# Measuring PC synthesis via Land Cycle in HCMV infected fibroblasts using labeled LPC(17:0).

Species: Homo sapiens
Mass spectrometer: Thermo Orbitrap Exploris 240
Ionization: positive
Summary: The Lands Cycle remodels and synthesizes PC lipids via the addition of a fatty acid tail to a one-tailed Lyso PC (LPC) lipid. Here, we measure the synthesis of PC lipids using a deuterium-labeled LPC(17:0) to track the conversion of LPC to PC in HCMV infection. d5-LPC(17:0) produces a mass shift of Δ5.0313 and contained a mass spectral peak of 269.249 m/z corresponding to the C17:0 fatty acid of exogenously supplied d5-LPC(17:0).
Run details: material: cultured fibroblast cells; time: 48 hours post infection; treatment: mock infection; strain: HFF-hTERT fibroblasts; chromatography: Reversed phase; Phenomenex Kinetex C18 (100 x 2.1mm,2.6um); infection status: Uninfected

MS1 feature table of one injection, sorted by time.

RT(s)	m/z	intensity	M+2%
329	328.3212	5.4e4	-
329	455.3344	4.8e5	5
329	415.3419	2.5e5	-
329	508.3762	6.0e4	-
330	398.3630	2.5e5	-
330	549.4157	1.1e5	-
330	296.2948	2.7e5	-
332	337.2714	1.3e5	-
332	487.4471	1.1e5	-
332	527.4030	8.9e4	-
332	715.5282	7.7e4	-
332	664.5105	6.7e4	-
333	317.3050	3.1e5	-
333	441.2981	1.1e5	-
333	454.3890	9.8e4	-
333	397.2924	8.6e4	-
334	693.6144	1.0e5	-
334	368.2471	7.7e4	-
334	710.4970	6.8e4	-
334	733.5203	5.1e4	-
334	462.1467	7.7e4	-
334	558.4210	5.4e4	-
335	589.5642	4.1e5	-
335	385.4153	3.8e5	-
335	342.3368	1.9e5	-
335	539.5509	1.9e5	-
335	530.4208	1.1e5	-
335	708.5171	9.2e4	-
335	417.3363	8.7e4	-
335	483.3468	8.4e4	-
335	427.3394	8.1e4	-
335	674.4830	7.7e4	-
335	489.4155	6.4e4	-
335	692.4867	6.1e4	-
335	327.1740	5.9e4	-
335	431.1691	1.6e5	-
335	572.4362	8.3e4	-
335	322.2508	7.4e4	-
335	453.2245	6.9e4	-
335	497.3813	6.7e4	-
335	620.4292	6.5e4	-
335	226.2528	5.5e4	-
335	454.3746	5.3e4	-
336	709.5934	2.0e5	-
336	355.2519	1.8e5	-
336	363.1820	1.4e5	-
336	499.1562	9.2e4	-
336	363.2869	8.1e4	-
336	551.4346	5.3e4	-
337	295.1947	1.1e5	-
337	228.2321	8.3e4	-
337	311.1796	8.0e4	-
337	664.5848	3.3e5	-
338	653.5024	2.1e5	-
338	642.6023	1.9e5	-
339	343.3207	4.3e5	-
339	769.5739	4.0e5	-
339	449.2849	3.1e5	-
339	764.6058	2.8e5	-
339	707.5971	2.3e5	-
339	428.2794	2.2e5	-
339	368.4251	2.1e5	-
339	798.7192	2.0e5	-
339	783.6129	1.9e5	-
339	852.7274	1.5e5	-
339	750.5277	1.4e5	-
339	504.4430	1.4e5	-
339	429.3188	1.3e5	-
339	439.2565	1.3e5	-
339	807.5925	1.2e5	-
339	810.7348	1.2e5	-
339	442.2283	1.1e5	-
339	423.2677	1.0e5	-
339	578.4182	1.0e5	-
339	384.3269	9.1e4	-
339	467.3510	7.6e4	-
339	251.1643	7.5e4	-
339	466.4252	6.0e4	-
339	429.2756	7.4e5	-
339	769.6464	6.2e5	-
339	784.6820	6.2e5	-
339	746.5949	6.2e5	-
339	406.2976	5.4e5	-
339	397.2716	5.0e5	-
339	773.5876	4.9e5	-
339	714.6236	3.8e5	-
339	249.2576	3.6e5	-
339	664.4549	3.5e5	-
339	1108.9312	3.0e5	-
339	469.3110	2.9e5	-
339	791.5988	2.7e5	-
339	384.3157	2.7e5	-
339	446.3453	2.7e5	-
339	449.3403	2.6e5	-
339	418.3891	2.0e5	-
339	1107.9325	1.7e5	-
339	834.2391	1.6e5	-
339	719.5789	1.5e5	-
339	327.3257	1.5e5	-
339	473.2826	1.5e5	-
